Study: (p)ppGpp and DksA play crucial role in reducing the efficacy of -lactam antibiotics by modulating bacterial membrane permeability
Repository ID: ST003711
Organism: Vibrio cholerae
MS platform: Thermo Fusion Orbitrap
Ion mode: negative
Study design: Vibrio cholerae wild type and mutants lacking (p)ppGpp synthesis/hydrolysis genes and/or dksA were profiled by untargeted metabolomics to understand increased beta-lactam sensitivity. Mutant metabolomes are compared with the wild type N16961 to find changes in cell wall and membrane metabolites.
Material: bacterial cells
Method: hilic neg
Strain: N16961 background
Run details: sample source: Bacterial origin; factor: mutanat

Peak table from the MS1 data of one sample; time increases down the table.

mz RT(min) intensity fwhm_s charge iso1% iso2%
372.8312 13.79 4.9e3 73 - - -
410.8262 13.79 4.8e3 101 - - -
115.0399 13.82 4.3e4 37 - - -
223.0824 13.82 5.6e3 74 - - -
630.8196 13.82 5.4e3 35 - - -
428.8569 13.82 4.9e3 106 - - -
157.0869 13.85 4.0e4 260 - - -
127.0763 13.85 5.3e3 161 - - -
173.0818 13.85 5.3e3 173 - - -
116.0715 13.88 1.6e4 757 - - -
228.0083 13.88 4.7e3 9 - - -
129.0192 13.91 6.6e3 201 - - -
162.9398 13.91 4.8e3 95 - - -
225.1861 13.97 5.9e3 56 - - -
299.0025 13.97 5.8e3 427 - - -
370.9466 13.97 4.9e3 16 - - -
134.0470 14.00 3.3e4 7 - - -
536.8448 14.00 4.9e3 23 - - -
506.7480 14.03 5.1e3 76 - - -
420.7786 14.03 4.9e3 106 - - -
686.8116 14.03 4.8e3 35 - - -
492.8368 14.06 6.6e3 14 - - -
127.0011 14.09 3.8e4 41 - - -
143.9913 14.09 5.5e3 46 - - -
213.1860 14.09 5.5e3 30 - - -
136.9414 14.09 5.1e3 180 - - -
392.8803 14.14 2.6e4 661 - - -
143.0712 14.17 4.3e4 246 - - -
96.0089 14.17 7.8e3 41 - - -
141.0920 14.17 5.1e3 300 - - -
352.2131 14.17 4.7e3 152 - - -
622.7496 14.20 5.7e3 119 - - -
114.0559 14.20 5.4e3 126 - - -
640.7198 14.20 4.7e3 23 - - -
506.8886 14.23 7.2e3 206 - - -
152.0464 14.23 5.3e3 210 - - -
121.0405 14.26 4.9e3 30 - - -
85.0293 14.29 6.0e3 18 - - -
352.9971 14.29 5.2e3 110 - - -
89.0242 14.32 5.4e4 11 - - -
211.1340 14.35 5.3e3 60 - - -
144.0746 14.35 5.1e3 69 - - -
376.9638 14.35 4.8e3 27 - - -
522.7794 14.38 4.8e3 126 - - -
124.0515 14.41 5.2e3 35 - - -
127.0763 14.44 5.6e3 314 - - -
164.0208 14.44 4.9e3 76 - - -
148.0614 14.50 7.4e3 58 - - -
648.7907 14.50 5.0e3 88 - - -
662.7670 14.50 4.8e3 51 - - -
265.1481 14.50 4.6e3 49 - - -
115.0399 14.53 4.7e4 26 - - -
83.0249 14.53 3.9e4 80 - - -
127.0011 14.53 3.5e4 18 - - -
223.0201 14.53 5.3e3 32 - - -
232.9756 14.53 5.2e3 42 - - -
134.0471 14.56 3.5e4 34 - - -
372.8312 14.56 4.9e3 113 - - -
534.8481 14.56 4.6e3 127 - - -
492.8554 14.59 4.7e3 76 - - -
115.0399 14.61 4.1e4 11 - - -
127.0011 14.61 3.5e4 12 - - -
155.0461 14.61 5.7e3 217 - - -
141.0304 14.67 5.7e3 115 - - -
187.0098 14.70 6.1e3 339 - - -
158.0902 14.70 5.4e3 118 - - -
99.0198 14.73 6.2e3 300 - - -
566.7695 14.73 4.9e3 78 - - -
133.9496 14.73 4.8e3 27 - - -
387.2754 14.73 4.7e3 27 - - -
72.0089 14.76 5.6e3 92 - - -
558.8922 14.79 5.0e3 51 - - -
267.1968 14.79 4.6e3 11 - - -
136.9225 14.82 4.9e3 182 - - -
336.9711 14.85 5.9e3 14 - - -
378.8647 14.88 5.6e3 65 - - -
172.1059 14.94 5.7e3 48 - - -
240.7982 14.94 4.8e3 183 - - -
140.0352 14.97 4.8e3 72 - - -
127.0011 15.00 3.4e4 19 - - -
134.0471 15.00 3.3e4 18 - - -
270.2158 15.00 4.6e3 41 - - -
215.0329 15.03 5.1e3 127 - - -
115.0399 15.06 4.7e4 9 - - -
306.8534 15.06 6.4e3 186 - - -
98.9667 15.09 5.2e4 104 - - -
312.9326 15.09 7.8e3 11 - - -
78.9588 15.09 6.1e3 46 - - -
408.7710 15.09 5.2e3 134 - - -
670.8377 15.09 5.1e3 202 - - -
213.1860 15.15 5.7e3 56 - - -
648.7908 15.15 5.6e3 65 - - -
102.9566 15.15 5.3e3 107 - - -
320.7469 15.15 5.2e3 25 - - -
184.9943 15.15 5.0e3 141 - - -
267.1967 15.18 4.9e3 39 - - -
640.7195 15.18 4.8e3 7 - - -
171.1026 15.23 4.0e4 129 - - -
115.0399 15.26 4.6e4 12 - - -
129.0556 15.26 4.6e4 153 - - -
